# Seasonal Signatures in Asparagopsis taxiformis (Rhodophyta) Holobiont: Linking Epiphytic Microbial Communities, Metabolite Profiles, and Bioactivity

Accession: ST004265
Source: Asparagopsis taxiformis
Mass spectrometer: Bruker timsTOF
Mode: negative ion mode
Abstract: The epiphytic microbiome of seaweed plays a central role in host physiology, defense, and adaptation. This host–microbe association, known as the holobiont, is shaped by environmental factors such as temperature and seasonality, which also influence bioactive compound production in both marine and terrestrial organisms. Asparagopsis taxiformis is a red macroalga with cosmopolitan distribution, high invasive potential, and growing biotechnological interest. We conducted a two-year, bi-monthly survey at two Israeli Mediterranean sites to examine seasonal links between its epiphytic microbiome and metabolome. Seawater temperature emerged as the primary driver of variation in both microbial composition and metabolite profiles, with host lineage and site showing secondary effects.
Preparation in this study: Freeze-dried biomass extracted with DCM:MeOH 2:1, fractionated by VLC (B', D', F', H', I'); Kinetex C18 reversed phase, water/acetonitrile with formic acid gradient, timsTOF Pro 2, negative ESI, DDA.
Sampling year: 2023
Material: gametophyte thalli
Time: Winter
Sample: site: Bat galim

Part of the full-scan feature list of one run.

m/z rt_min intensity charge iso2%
479.3059 10.71 3.3e3 - -
282.2811 10.71 3.1e3 - -
835.5197 10.71 3.0e3 - -
725.4540 10.71 2.1e3 - -
344.2808 10.71 1.7e3 - -
680.4803 10.71 1.7e3 - -
849.5366 10.71 1.6e3 - -
343.2679 10.71 1.2e3 - -
695.4286 10.74 4.9e3 1 -
585.2246 10.74 3.7e3 - -
170.8453 10.74 3.7e3 - -
827.5527 10.74 3.2e3 - -
736.2910 10.74 3.2e3 - -
501.4173 10.74 3.1e3 - -
732.2953 10.74 3.0e3 - -
534.3030 10.77 3.5e3 - -
859.5355 10.77 3.5e3 - -
614.3591 10.77 3.2e3 - -
869.5626 10.77 2.2e3 - -
154.9477 10.77 1.9e3 - -
779.5738 10.77 1.9e3 - -
455.2723 10.77 1.7e3 - -
381.2471 10.77 1.6e3 - -
703.5438 10.77 1.5e3 - -
769.5491 10.77 1.4e3 - -
417.3411 10.80 4.4e3 1 -
403.3255 10.80 3.9e3 1 -
759.6189 10.80 3.4e3 1 -
735.5286 10.80 2.8e3 1 -
844.4957 10.80 2.3e3 - -
141.0175 10.80 2.3e3 - -
117.9289 10.80 2.1e3 - -
199.1709 10.80 2.0e3 - -
467.2329 10.80 1.9e3 - -
608.4607 10.80 1.9e3 - -
591.4312 10.80 1.5e3 - -
773.6335 10.80 1.5e3 - -
826.5693 10.80 1.4e3 - -
491.3231 10.83 4.9e3 - -
787.5567 10.83 2.9e3 1 -
299.0451 10.83 2.6e3 - -
675.4887 10.83 2.6e3 - -
172.9108 10.83 2.3e3 - -
657.3361 10.83 2.2e3 - -
789.5349 10.83 2.1e3 - -
531.3748 10.83 1.7e3 - -
425.1864 10.83 1.6e3 - -
756.5290 10.83 1.6e3 - -
647.4907 10.83 1.5e3 - -
756.4338 10.83 1.4e3 - -
773.5371 10.87 5.0e3 1 -
740.6418 10.87 3.1e3 - -
459.3282 10.87 2.5e3 - -
746.3469 10.87 2.4e3 - -
852.5200 10.87 2.3e3 - -
732.3317 10.87 2.3e3 - -
815.5506 10.87 2.1e3 - -
613.3306 10.87 1.9e3 - -
657.4638 10.87 1.9e3 - -
542.4430 10.87 1.8e3 - -
743.4520 10.87 1.7e3 - -
697.4089 10.87 1.5e3 - -
605.4462 10.87 1.5e3 - -
433.2641 10.87 1.4e3 - -
787.5255 10.87 1.3e3 - -
685.5084 10.90 5.0e3 - -
686.5132 10.90 4.9e3 - -
696.5418 10.90 4.5e3 1 -
681.5504 10.90 4.3e3 - -
681.6245 10.90 4.3e3 1 -
657.4122 10.90 2.6e3 - -
622.5006 10.90 2.4e3 - -
363.1855 10.90 2.2e3 - -
710.5548 10.90 2.0e3 - -
680.5129 10.90 2.0e3 - -
669.4101 10.90 2.0e3 - -
866.5337 10.90 1.9e3 - -
669.6054 10.90 1.5e3 - -
477.3881 10.90 1.4e3 - -
765.5566 10.93 2.3e3 - -
945.1373 10.93 1.5e3 - -
941.1416 10.93 1.5e3 - -
834.6805 10.93 1.3e3 - -
290.7762 10.93 1.3e3 - -
625.3995 10.93 1.2e3 - -
307.1962 10.96 3.7e3 - -
797.5480 10.96 3.3e3 - -
196.9109 10.96 3.2e3 - -
724.4575 10.96 3.2e3 - -
561.4398 10.96 2.9e3 - -
539.3272 10.96 2.8e3 - -
320.9986 10.96 2.6e3 - -
943.1383 10.96 2.3e3 - -
903.6237 10.96 2.0e3 - -
311.1180 10.96 1.9e3 - -
747.5465 10.96 1.6e3 - -
480.3082 10.96 1.3e3 - -
729.6268 10.99 4.5e3 1 -
578.2693 10.99 3.4e3 1 -
638.2885 10.99 3.1e3 - -
788.6735 10.99 3.0e3 - -
550.3869 10.99 2.5e3 - -
717.5736 10.99 2.4e3 - -
845.6368 10.99 2.3e3 1 -
121.0297 10.99 2.1e3 - -
100.9338 10.99 2.0e3 - -
715.4162 10.99 1.9e3 - -
585.3609 10.99 1.8e3 - -
645.5142 10.99 1.8e3 - -
279.8134 10.99 1.7e3 - -
174.0775 10.99 1.7e3 - -
221.1551 10.99 1.6e3 - -
749.5446 10.99 1.4e3 - -
704.5730 11.02 4.4e3 - -
701.5435 11.02 4.2e3 1 -
241.0751 11.02 4.1e3 - -
864.5223 11.02 3.9e3 1 -
569.3296 11.02 3.7e3 1 54
723.4987 11.02 3.0e3 - -
221.0676 11.02 3.0e3 - -
719.5514 11.02 3.0e3 1 -
737.4702 11.02 2.9e3 1 -
839.5883 11.02 2.3e3 - -
742.6559 11.02 2.1e3 - -
452.0177 11.02 2.0e3 - -
328.2866 11.02 2.0e3 - -
611.4696 11.02 2.0e3 - -
647.3074 11.02 2.0e3 - -
536.3840 11.02 1.7e3 - -
365.2190 11.02 1.7e3 - -
220.8298 11.02 1.6e3 - -
517.2816 11.02 1.5e3 - -
421.1497 11.02 1.4e3 - -
332.7290 11.02 1.3e3 - -
325.1848 11.02 1.3e3 - -
240.0794 11.05 4.7e3 - -
695.4749 11.05 4.1e3 - -
182.9891 11.05 4.0e3 - -
127.0016 11.05 3.4e3 - -
419.1519 11.05 3.1e3 - -
537.3934 11.05 2.8e3 - -
659.2956 11.05 2.7e3 - -
605.4975 11.05 2.6e3 - -
842.4806 11.05 2.5e3 - -
357.3199 11.05 2.4e3 - -
515.2822 11.05 2.3e3 - -
367.1631 11.05 2.3e3 - -
555.3103 11.05 2.3e3 - -
383.1756 11.05 2.2e3 - -
853.5655 11.05 2.0e3 - -
103.0039 11.05 1.8e3 - -
826.5684 11.05 1.7e3 - -
615.3630 11.05 1.7e3 - -
633.2879 11.05 1.6e3 - -
631.2902 11.05 1.6e3 - -
711.1216 11.05 1.5e3 - -
549.4231 11.05 1.3e3 - -
766.5591 11.05 1.3e3 - -
487.2696 11.05 1.3e3 - -
731.4435 11.09 4.5e3 1 48
288.7792 11.09 3.3e3 - -
485.2721 11.09 2.4e3 - -
553.3124 11.09 2.2e3 - -
443.1423 11.09 2.1e3 - -
663.5204 11.09 1.9e3 - -
237.0992 11.09 1.7e3 - -
799.5558 11.09 1.7e3 - -
446.2426 11.09 1.4e3 - -
343.2682 11.09 1.2e3 - -
436.8568 11.11 4.1e3 - -
829.5683 11.11 2.0e3 - -
825.4946 11.11 2.0e3 - -
591.4306 11.11 1.6e3 - -
841.5673 11.11 1.2e3 - -
769.5465 11.14 1.8e3 - -
187.8773 11.14 1.7e3 - -
725.4554 11.14 1.6e3 - -
334.7264 11.14 1.6e3 - -
586.2282 11.14 1.6e3 - -
838.5406 11.17 4.7e3 - -
1043.4160 11.17 2.7e3 - -
919.4457 11.17 2.1e3 - -
693.4754 11.17 1.8e3 - -
1019.3722 11.17 1.7e3 - -
124.9248 11.17 1.3e3 - -
607.4588 11.20 4.6e3 1 -
1029.4006 11.20 3.4e3 1 49
755.5670 11.20 2.9e3 - -
824.4916 11.22 3.4e3 - -
144.9651 11.22 2.2e3 - -
838.5085 11.22 2.1e3 1 -
655.3073 11.22 1.6e3 - -
684.3722 11.22 1.5e3 - -
369.3017 11.24 3.6e3 - -
616.4805 11.24 3.1e3 - -
320.9991 11.24 2.8e3 - -
778.4850 11.24 2.5e3 - -
732.5646 11.24 1.6e3 - -
126.9219 11.24 1.5e3 - -
907.5644 11.26 1.9e3 - -
